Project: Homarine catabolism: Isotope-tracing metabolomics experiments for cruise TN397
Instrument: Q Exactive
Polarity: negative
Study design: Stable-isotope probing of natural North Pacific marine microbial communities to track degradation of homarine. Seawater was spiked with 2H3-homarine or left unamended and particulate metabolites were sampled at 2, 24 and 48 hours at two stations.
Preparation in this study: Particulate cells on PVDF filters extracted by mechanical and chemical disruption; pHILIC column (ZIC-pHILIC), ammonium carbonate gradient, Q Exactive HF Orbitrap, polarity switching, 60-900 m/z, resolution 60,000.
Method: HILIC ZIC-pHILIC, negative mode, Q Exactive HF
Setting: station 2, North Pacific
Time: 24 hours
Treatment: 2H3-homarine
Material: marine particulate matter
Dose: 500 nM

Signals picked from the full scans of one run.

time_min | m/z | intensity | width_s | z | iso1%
5.43 | 199.062 | 5.2e4 | 11 | - | -
5.45 | 159.067 | 4.6e5 | 41 | - | -
5.45 | 89.013 | 3.5e5 | 16 | - | -
5.45 | 160.051 | 1.9e5 | 11 | - | -
5.45 | 119.060 | 1.9e5 | 10 | - | -
5.45 | 190.073 | 1.8e5 | 15 | - | -
5.45 | 158.046 | 1.6e5 | 16 | - | -
5.45 | 142.040 | 1.4e5 | 15 | - | -
5.45 | 213.089 | 1.4e5 | 27 | - | -
5.45 | 155.035 | 1.2e5 | 15 | - | -
5.45 | 201.089 | 9.4e4 | 26 | - | -
5.45 | 229.084 | 6.9e4 | 15 | - | -
5.45 | 172.051 | 5.5e4 | 10 | - | -
5.45 | 119.043 | 5.5e4 | 13 | - | -
5.45 | 173.057 | 4.8e4 | 7 | - | -
5.46 | 202.073 | 1.5e5 | 15 | - | -
5.46 | 117.020 | 1.2e5 | 15 | - | -
5.46 | 164.057 | 6.7e4 | 25 | - | -
5.46 | 171.138 | 6.1e4 | 14 | - | -
5.48 | 162.078 | 2.7e5 | 17 | - | -
5.48 | 104.024 | 2.1e5 | 6 | - | -
5.48 | 110.043 | 1.6e5 | 42 | - | -
5.48 | 85.040 | 1.0e5 | 15 | - | -
5.48 | 115.014 | 7.4e4 | 5 | - | -
5.48 | 164.065 | 5.8e4 | 25 | - | -
5.48 | 105.982 | 5.5e4 | 11 | - | -
5.48 | 122.054 | 5.2e4 | 8 | - | -
5.49 | 61.036 | 1.2e5 | 35 | - | -
5.49 | 137.071 | 7.9e4 | 20 | - | -
5.49 | 248.766 | 7.6e4 | 6 | - | -
5.49 | 158.035 | 6.8e4 | 8 | - | -
5.51 | 96.044 | 8.1e4 | 23 | - | -
5.51 | 176.057 | 7.8e4 | 33 | - | -
5.51 | 101.035 | 6.4e4 | 26 | - | -
5.51 | 152.082 | 6.4e4 | 23 | - | -
5.51 | 137.082 | 5.9e4 | 7 | - | -
5.51 | 223.073 | 4.9e4 | 12 | - | -
5.51 | 112.059 | 4.9e4 | 11 | - | -
5.51 | 239.113 | 4.5e4 | 11 | - | -
5.52 | 135.067 | 4.0e5 | 36 | - | -
5.52 | 148.062 | 2.0e5 | 17 | - | -
5.52 | 112.050 | 1.6e5 | 13 | - | -
5.52 | 191.057 | 1.2e5 | 6 | - | -
5.52 | 154.061 | 9.0e4 | 25 | - | -
5.52 | 93.020 | 8.1e4 | 17 | - | -
5.52 | 193.073 | 7.5e4 | 22 | - | -
5.52 | 221.154 | 4.6e4 | 8 | - | -
5.54 | 93.033 | 2.8e5 | 89 | - | -
5.58 | 96.976 | 4.1e5 | 95 | - | -
5.58 | 149.054 | 6.9e4 | 16 | - | -
5.58 | 77.968 | 6.3e4 | 50 | - | -
5.60 | 222.970 | 6.3e4 | 5 | - | -
5.60 | 82.048 | 4.7e4 | 8 | - | -
5.63 | 108.045 | 5.4e4 | 26 | - | -
5.63 | 200.057 | 5.1e4 | 6 | - | -
5.65 | 78.966 | 6.0e4 | 5 | - | -
5.66 | 117.020 | 9.6e4 | 14 | - | -
5.66 | 150.030 | 8.9e4 | 15 | - | -
5.66 | 119.043 | 7.2e4 | 14 | - | -
5.66 | 131.043 | 6.3e4 | 31 | - | -
5.66 | 224.094 | 5.4e4 | 7 | - | -
5.66 | 229.084 | 5.2e4 | 7 | - | -
5.66 | 107.060 | 5.1e4 | 14 | - | -
5.66 | 97.051 | 5.0e4 | 10 | - | -
5.66 | 131.061 | 4.6e4 | 16 | - | -
5.68 | 199.073 | 1.2e5 | 6 | - | -
5.68 | 147.030 | 6.7e4 | 17 | - | -
5.68 | 180.077 | 6.0e4 | 6 | - | -
5.68 | 182.046 | 4.5e4 | 11 | - | -
5.69 | 95.979 | 5.7e5 | 162 | - | -
5.69 | 117.055 | 5.3e4 | 7 | - | -
5.71 | 112.039 | 8.3e4 | 16 | - | -
5.71 | 116.034 | 5.6e4 | 10 | - | -
5.72 | 61.001 | 3.1e5 | 5 | - | -
5.72 | 149.082 | 8.8e4 | 17 | - | -
5.72 | 95.975 | 8.5e4 | 131 | - | -
5.72 | 218.104 | 7.8e4 | 16 | - | -
5.72 | 115.006 | 7.1e4 | 43 | - | -
5.72 | 147.055 | 6.3e4 | 34 | - | -
5.72 | 85.003 | 6.3e4 | 14 | - | -
5.72 | 129.030 | 5.2e4 | 10 | - | -
5.72 | 88.039 | 4.4e4 | 9 | - | -
5.74 | 172.957 | 2.2e5 | 56 | - | -
5.77 | 222.969 | 4.8e4 | 7 | - | -
5.78 | 154.947 | 7.7e4 | 49 | - | -
5.78 | 178.073 | 5.5e4 | 27 | - | -
5.78 | 162.030 | 5.2e4 | 8 | - | -
5.80 | 105.982 | 5.4e4 | 7 | - | -
5.81 | 119.035 | 8.1e4 | 37 | - | -
5.81 | 178.062 | 6.1e4 | 10 | - | -
5.81 | 137.071 | 5.7e4 | 10 | - | -
5.81 | 106.097 | 4.5e4 | 7 | - | -
5.83 | 117.020 | 1.0e5 | 6 | - | -
5.83 | 237.089 | 5.5e4 | 12 | - | -
5.83 | 126.066 | 4.9e4 | 15 | - | -
5.84 | 76.987 | 4.8e5 | 4 | - | -
5.84 | 213.089 | 9.9e4 | 15 | - | -
5.84 | 191.057 | 5.7e4 | 5 | - | -
5.84 | 119.048 | 5.6e4 | 6 | - | -
5.86 | 248.766 | 6.8e4 | 24 | - | -
5.86 | 227.201 | 5.9e4 | 16 | - | -
5.86 | 117.091 | 4.8e4 | 18 | - | -
5.87 | 61.017 | 5.2e5 | 8 | - | -
5.87 | 96.959 | 3.9e5 | 4 | - | -
5.87 | 134.046 | 1.8e5 | 21 | - | -
5.87 | 159.077 | 1.4e5 | 40 | - | -
5.87 | 80.916 | 8.2e4 | 28 | - | -
5.87 | 311.169 | 5.4e4 | 8 | - | -
5.87 | 78.966 | 5.4e4 | 9 | - | -
5.89 | 221.154 | 5.8e4 | 38 | - | -
5.89 | 243.100 | 4.5e4 | 13 | - | -
5.90 | 129.055 | 5.8e4 | 54 | - | -
5.90 | 249.178 | 5.3e4 | 17 | - | -
5.93 | 112.014 | 9.8e4 | 16 | - | -
5.95 | 237.124 | 3.9e5 | 176 | - | -
5.95 | 210.059 | 2.9e5 | 25 | - | -
5.95 | 68.024 | 1.3e5 | 13 | - | -
5.95 | 141.001 | 1.1e5 | 11 | - | -
5.95 | 215.009 | 5.7e4 | 18 | - | -
5.95 | 228.070 | 4.8e4 | 9 | - | -
5.96 | 112.998 | 2.1e5 | 30 | - | -
5.96 | 92.049 | 1.6e5 | 43 | - | -
5.96 | 121.028 | 1.4e5 | 56 | - | -
5.96 | 239.140 | 8.9e4 | 78 | - | -
5.96 | 157.007 | 5.0e4 | 7 | - | -
5.98 | 61.001 | 4.3e5 | 4 | - | -
5.99 | 124.051 | 5.3e5 | 8 | - | -
5.99 | 175.062 | 3.2e5 | 15 | - | -
5.99 | 144.056 | 2.4e5 | 20 | - | -
5.99 | 173.046 | 1.5e5 | 5 | - | -
5.99 | 169.051 | 8.0e4 | 9 | - | -
5.99 | 229.084 | 7.4e4 | 13 | - | -
5.99 | 154.061 | 6.7e4 | 13 | - | -
5.99 | 125.071 | 6.6e4 | 35 | - | -
5.99 | 187.073 | 6.4e4 | 22 | - | -
5.99 | 151.050 | 6.0e4 | 12 | - | -
5.99 | 152.082 | 5.3e4 | 5 | - | -
5.99 | 189.089 | 5.3e4 | 6 | - | -
6.01 | 93.020 | 1.1e5 | 13 | - | -
6.01 | 191.093 | 9.8e4 | 17 | - | -
6.01 | 96.019 | 8.8e4 | 15 | - | -
6.02 | 119.060 | 1.6e5 | 8 | - | -
6.02 | 214.080 | 1.2e5 | 41 | - | -
6.02 | 82.960 | 8.4e4 | 53 | - | -
6.02 | 139.061 | 6.9e4 | 12 | - | -
6.02 | 211.073 | 5.5e4 | 15 | - | -
6.04 | 228.089 | 5.8e4 | 13 | - | -
6.04 | 152.038 | 5.5e4 | 17 | - | -
6.04 | 78.985 | 5.4e4 | 13 | - | -
6.05 | 128.009 | 5.9e4 | 17 | - | -
6.05 | 176.057 | 5.4e4 | 18 | - | -
6.07 | 134.054 | 5.8e4 | 18 | - | -
6.07 | 116.933 | 5.1e4 | 48 | - | -
6.08 | 124.051 | 4.0e5 | 11 | - | -
6.08 | 141.030 | 7.8e4 | 4 | - | -
6.08 | 129.030 | 6.8e4 | 4 | - | -
6.08 | 126.030 | 6.8e4 | 35 | - | -
6.08 | 200.057 | 6.4e4 | 12 | - | -
6.10 | 213.089 | 8.0e4 | 10 | - | -
6.10 | 238.128 | 7.9e4 | 50 | - | -
6.10 | 123.030 | 4.6e4 | 5 | - | -
6.11 | 293.176 | 7.3e4 | 41 | - | -
6.11 | 157.011 | 5.7e4 | 29 | - | -
6.11 | 211.912 | 5.6e4 | 18 | - | -
6.11 | 237.089 | 4.3e4 | 9 | - | -
6.13 | 91.039 | 4.2e5 | 19 | - | -
6.16 | 61.037 | 8.5e4 | 11 | - | -
6.16 | 61.004 | 6.7e4 | 6 | - | -
6.16 | 143.035 | 6.4e4 | 18 | - | -
6.16 | 117.091 | 4.4e4 | 13 | - | -
6.19 | 199.170 | 4.7e4 | 5 | - | -
6.20 | 61.036 | 9.5e4 | 27 | - | -
6.20 | 171.138 | 6.8e4 | 45 | - | -
6.23 | 140.985 | 7.3e4 | 20 | - | -
6.23 | 226.949 | 5.0e4 | 21 | - | -
6.25 | 196.062 | 5.2e4 | 20 | - | -
6.27 | 107.024 | 5.5e5 | 10 | - | -
6.27 | 67.029 | 3.9e5 | 5 | - | -
6.27 | 93.008 | 3.9e5 | 20 | - | -
6.27 | 162.066 | 3.2e5 | 20 | - | -
6.27 | 123.067 | 3.0e5 | 5 | - | -
6.27 | 134.071 | 2.9e5 | 6 | - | -
6.27 | 74.024 | 2.8e5 | 50 | - | -
6.27 | 125.035 | 2.2e5 | 10 | - | -
6.27 | 104.024 | 2.1e5 | 9 | - | -
6.27 | 140.046 | 2.0e5 | 4 | - | -
6.27 | 94.040 | 2.0e5 | 4 | - | -
6.27 | 137.035 | 1.9e5 | 5 | - | -
6.27 | 117.020 | 1.9e5 | 5 | - | -
6.27 | 152.046 | 1.9e5 | 5 | - | -
6.27 | 184.062 | 1.7e5 | 6 | - | -
6.27 | 96.008 | 1.7e5 | 4 | - | -
6.27 | 137.046 | 1.5e5 | 5 | - | -
6.27 | 164.046 | 1.4e5 | 8 | - | -
6.27 | 146.046 | 1.4e5 | 7 | - | -
6.27 | 139.050 | 1.3e5 | 26 | - | -
6.27 | 85.040 | 1.3e5 | 23 | - | -
6.27 | 150.030 | 9.3e4 | 5 | - | -
6.27 | 101.035 | 9.1e4 | 13 | - | -
6.27 | 123.030 | 8.4e4 | 5 | - | -
6.27 | 115.050 | 7.3e4 | 9 | - | -
6.27 | 96.044 | 6.8e4 | 9 | - | -
6.27 | 108.045 | 5.7e4 | 18 | - | -
6.27 | 189.088 | 4.7e4 | 7 | - | -
6.28 | 122.975 | 1.2e5 | 11 | - | -
6.28 | 115.004 | 8.6e4 | 14 | - | -
6.28 | 122.024 | 6.8e4 | 42 | - | -
6.28 | 272.972 | 4.9e4 | 8 | - | -
6.28 | 138.940 | 4.6e4 | 8 | - | -
6.30 | 79.956 | 5.5e5 | 9 | - | -
6.30 | 106.980 | 4.4e5 | 8 | - | -
6.30 | 125.990 | 2.9e5 | 8 | - | -
6.31 | 251.079 | 1.6e5 | 18 | - | -
6.31 | 336.080 | 1.2e5 | 15 | - | -
6.31 | 250.990 | 1.1e5 | 5 | - | -
6.31 | 117.091 | 6.7e4 | 12 | - | -
6.31 | 95.027 | 6.1e4 | 14 | - | -
6.31 | 114.055 | 5.9e4 | 9 | - | -
6.31 | 146.972 | 5.8e4 | 5 | - | -
6.31 | 249.177 | 5.0e4 | 8 | - | -
6.33 | 61.001 | 4.6e5 | 8 | - | -
6.33 | 159.029 | 1.4e5 | 18 | - | -
6.34 | 136.039 | 3.8e5 | 20 | - | -
6.34 | 172.007 | 2.9e5 | 15 | - | -
6.34 | 95.068 | 8.9e4 | 19 | - | -
6.34 | 201.078 | 7.6e4 | 30 | - | -
6.37 | 87.044 | 5.1e5 | 220 | - | -
6.37 | 61.003 | 8.1e4 | 8 | - | -
6.37 | 111.936 | 4.8e4 | 31 | - | -
6.40 | 95.979 | 5.4e5 | 26 | - | -
6.40 | 137.071 | 4.5e4 | 11 | - | -
6.42 | 85.028 | 3.7e5 | 99 | - | -
6.42 | 169.097 | 2.1e5 | 81 | - | -
6.42 | 204.089 | 7.3e4 | 9 | - | -
6.42 | 226.946 | 4.4e4 | 10 | - | -
6.43 | 103.039 | 7.6e4 | 28 | - | -
6.43 | 105.982 | 6.4e4 | 15 | - | -
6.43 | 143.035 | 5.6e4 | 14 | - | -
6.43 | 215.010 | 4.9e4 | 9 | - | -
6.43 | 93.020 | 4.3e4 | 5 | - | -
6.45 | 109.051 | 1.0e5 | 33 | - | -
6.45 | 150.016 | 6.1e4 | 15 | - | -
6.45 | 201.089 | 5.3e4 | 9 | - | -
6.46 | 196.062 | 7.5e4 | 9 | - | -
6.46 | 80.024 | 7.3e4 | 20 | - | -
6.46 | 142.040 | 6.3e4 | 40 | - | -
6.46 | 96.044 | 6.0e4 | 21 | - | -
6.46 | 203.093 | 4.6e4 | 8 | - | -
6.48 | 147.030 | 7.8e4 | 10 | - | -
6.48 | 179.057 | 6.2e4 | 19 | - | -
6.48 | 238.128 | 5.9e4 | 15 | - | -
6.48 | 228.070 | 4.7e4 | 5 | - | -
6.49 | 193.072 | 6.9e4 | 13 | - | -
6.49 | 132.019 | 5.9e4 | 8 | - | -
6.51 | 96.976 | 4.1e5 | 38 | - | -
6.51 | 248.766 | 9.6e4 | 24 | - | -
6.51 | 140.046 | 9.0e4 | 9 | - | -
6.51 | 141.030 | 8.6e4 | 24 | - | -
6.51 | 149.082 | 6.1e4 | 24 | - | -
6.51 | 138.940 | 4.8e4 | 11 | - | -
6.51 | 129.018 | 4.4e4 | 16 | - | -
6.52 | 75.008 | 4.1e5 | 40 | - | -
6.52 | 117.020 | 8.5e4 | 17 | - | -
6.52 | 178.062 | 7.9e4 | 22 | - | -
6.52 | 221.154 | 5.4e4 | 13 | - | -
6.54 | 111.019 | 5.3e5 | 23 | - | -
6.54 | 116.034 | 7.1e4 | 25 | - | -
6.54 | 139.061 | 5.1e4 | 7 | - | -
6.55 | 115.003 | 5.4e4 | 6 | - | -
6.55 | 293.176 | 5.2e4 | 5 | - | -
6.58 | 214.080 | 9.8e4 | 25 | - | -
6.58 | 66.017 | 5.5e4 | 13 | - | -
6.58 | 370.065 | 4.3e4 | 7 | - | -
6.60 | 110.035 | 5.2e5 | 13 | - | -
6.60 | 130.040 | 5.1e5 | 11 | - | -
6.60 | 243.062 | 3.2e5 | 20 | - | -
6.60 | 61.027 | 9.8e4 | 15 | - | -
6.60 | 151.062 | 9.2e4 | 39 | - | -
6.60 | 164.082 | 9.0e4 | 14 | - | -
6.60 | 176.082 | 6.9e4 | 19 | - | -
6.60 | 147.030 | 4.9e4 | 10 | - | -
6.60 | 115.014 | 4.5e4 | 25 | - | -
6.60 | 127.014 | 4.4e4 | 7 | - | -
6.61 | 129.029 | 4.8e4 | 10 | - | -
6.63 | 369.061 | 2.5e5 | 19 | - | -
6.63 | 96.019 | 5.2e4 | 21 | - | -
6.64 | 139.016 | 5.4e5 | 31 | - | -
6.64 | 109.005 | 1.1e5 | 16 | - | -
6.64 | 191.057 | 5.3e4 | 38 | - | -
6.64 | 189.088 | 4.7e4 | 18 | - | -
6.66 | 66.008 | 5.3e5 | 14 | - | -
6.66 | 61.002 | 2.3e5 | 6 | - | -
6.66 | 84.019 | 2.0e5 | 25 | - | -
6.66 | 123.019 | 1.0e5 | 18 | - | -
6.66 | 100.003 | 7.3e4 | 24 | - | -
6.66 | 154.061 | 6.1e4 | 16 | - | -
6.67 | 61.037 | 6.6e4 | 10 | - | -
6.69 | 213.089 | 9.3e4 | 23 | - | -
6.69 | 155.035 | 8.2e4 | 10 | - | -
6.69 | 169.051 | 5.9e4 | 7 | - | -
6.69 | 203.093 | 5.8e4 | 24 | - | -
6.69 | 196.062 | 4.6e4 | 12 | - | -
6.70 | 200.057 | 5.3e4 | 11 | - | -
6.72 | 124.051 | 4.7e5 | 14 | 1 | 9
6.72 | 148.043 | 1.9e5 | 23 | - | -
6.72 | 183.067 | 8.4e4 | 32 | - | -
6.72 | 117.019 | 8.4e4 | 8 | - | -
6.72 | 199.073 | 5.8e4 | 10 | - | -
6.72 | 129.055 | 5.3e4 | 9 | - | -
6.72 | 99.055 | 5.3e4 | 33 | - | -
6.72 | 141.937 | 4.6e4 | 18 | - | -
6.74 | 76.003 | 1.6e5 | 6 | - | -
6.74 | 120.019 | 1.2e5 | 23 | - | -
6.74 | 77.968 | 1.0e5 | 45 | - | -
6.77 | 210.078 | 6.4e4 | 10 | - | -
6.80 | 61.001 | 3.5e5 | 5 | - | -
6.80 | 138.940 | 4.6e4 | 5 | - | -
6.81 | 61.005 | 6.5e4 | 10 | - | -
6.81 | 238.128 | 5.5e4 | 15 | - | -
6.83 | 298.957 | 1.4e5 | 27 | - | -
6.83 | 115.006 | 5.4e4 | 39 | - | -
6.84 | 135.030 | 3.0e5 | 22 | - | -
6.84 | 61.036 | 1.4e5 | 18 | - | -
6.84 | 125.071 | 6.1e4 | 5 | - | -
6.84 | 157.011 | 6.0e4 | 23 | - | -
6.84 | 171.138 | 6.0e4 | 26 | - | -
6.84 | 83.043 | 4.8e4 | 5 | - | -
6.84 | 140.985 | 4.5e4 | 11 | - | -
6.86 | 117.045 | 6.5e4 | 40 | - | -
6.86 | 248.766 | 5.9e4 | 9 | - | -
6.90 | 90.970 | 4.5e4 | 12 | - | -
6.95 | 130.040 | 5.8e5 | 18 | - | -
6.95 | 157.051 | 5.2e5 | 5 | - | -
6.95 | 135.067 | 4.7e5 | 5 | - | -
6.95 | 108.056 | 4.6e5 | 5 | - | -
6.95 | 159.067 | 4.5e5 | 5 | - | -
6.95 | 175.062 | 4.1e5 | 5 | - | -
6.95 | 146.071 | 4.0e5 | 4 | - | -
6.95 | 186.078 | 3.6e5 | 5 | - | -
6.95 | 162.067 | 3.5e5 | 5 | - | -
6.95 | 61.002 | 3.3e5 | 5 | - | -
6.95 | 179.057 | 3.2e5 | 5 | - | -
6.95 | 173.083 | 3.2e5 | 4 | - | -
6.95 | 177.077 | 3.1e5 | 5 | - | -
6.95 | 172.062 | 2.9e5 | 4 | - | -
6.95 | 160.062 | 2.9e5 | 4 | - | -
6.95 | 189.078 | 2.8e5 | 4 | - | -
6.95 | 202.073 | 2.4e5 | 5 | - | -
6.95 | 121.040 | 2.4e5 | 5 | - | -
6.95 | 200.094 | 2.4e5 | 4 | - | -
6.95 | 161.045 | 2.2e5 | 37 | - | -
6.95 | 119.024 | 2.2e5 | 5 | - | -
6.95 | 161.083 | 1.9e5 | 7 | - | -
6.95 | 216.089 | 1.9e5 | 5 | - | -
6.95 | 165.077 | 1.7e5 | 5 | - | -
6.95 | 112.040 | 1.7e5 | 5 | - | -
6.95 | 160.051 | 1.7e5 | 6 | - | -
6.95 | 112.051 | 1.6e5 | 5 | - | -
6.95 | 185.083 | 1.5e5 | 11 | - | -
6.95 | 193.073 | 1.2e5 | 5 | - | -
6.95 | 94.004 | 1.2e5 | 3 | - | -
6.95 | 117.019 | 1.2e5 | 7 | - | -
6.95 | 115.050 | 1.1e5 | 10 | - | -
6.95 | 213.089 | 1.0e5 | 5 | - | -
6.95 | 126.066 | 1.0e5 | 5 | - | -
6.95 | 174.067 | 1.0e5 | 25 | - | -
6.95 | 146.045 | 1.0e5 | 18 | - | -
6.95 | 150.030 | 9.9e4 | 14 | - | -
6.95 | 201.078 | 9.5e4 | 6 | - | -
6.95 | 228.089 | 9.3e4 | 21 | - | -
6.95 | 126.030 | 8.5e4 | 29 | - | -
6.95 | 110.024 | 8.4e4 | 16 | - | -
6.95 | 187.073 | 7.1e4 | 5 | - | -
6.95 | 239.106 | 7.1e4 | 10 | - | -
6.95 | 176.057 | 6.2e4 | 6 | - | -
6.95 | 96.044 | 5.9e4 | 7 | - | -
6.96 | 137.046 | 1.1e5 | 13 | - | -
6.96 | 136.947 | 9.5e4 | 17 | - | -
6.98 | 239.140 | 5.1e4 | 18 | - | -
6.99 | 96.019 | 7.2e4 | 26 | - | -
7.01 | 250.990 | 6.4e4 | 5 | - | -
7.02 | 82.960 | 8.8e4 | 31 | - | -
7.04 | 78.918 | 5.7e5 | 5 | - | -
7.04 | 93.033 | 3.0e5 | 142 | - | -
7.04 | 159.029 | 1.3e5 | 23 | - | -
7.04 | 165.019 | 8.0e4 | 58 | - | -
7.04 | 293.176 | 7.0e4 | 14 | - | -
7.04 | 117.091 | 7.0e4 | 35 | - | -
7.04 | 129.018 | 6.3e4 | 10 | - | -
7.04 | 154.947 | 4.9e4 | 18 | - | -
7.05 | 89.023 | 4.3e5 | 44 | - | -
7.05 | 61.027 | 1.3e5 | 39 | - | -
7.07 | 109.941 | 1.2e5 | 68 | - | -
7.07 | 124.917 | 5.4e4 | 7 | - | -
7.08 | 249.178 | 7.5e4 | 7 | - | -
7.08 | 157.007 | 4.9e4 | 5 | - | -
7.08 | 85.003 | 4.4e4 | 15 | - | -
7.10 | 124.051 | 4.1e5 | 14 | - | -
7.10 | 151.062 | 7.3e4 | 23 | - | -
7.10 | 94.003 | 6.8e4 | 7 | - | -
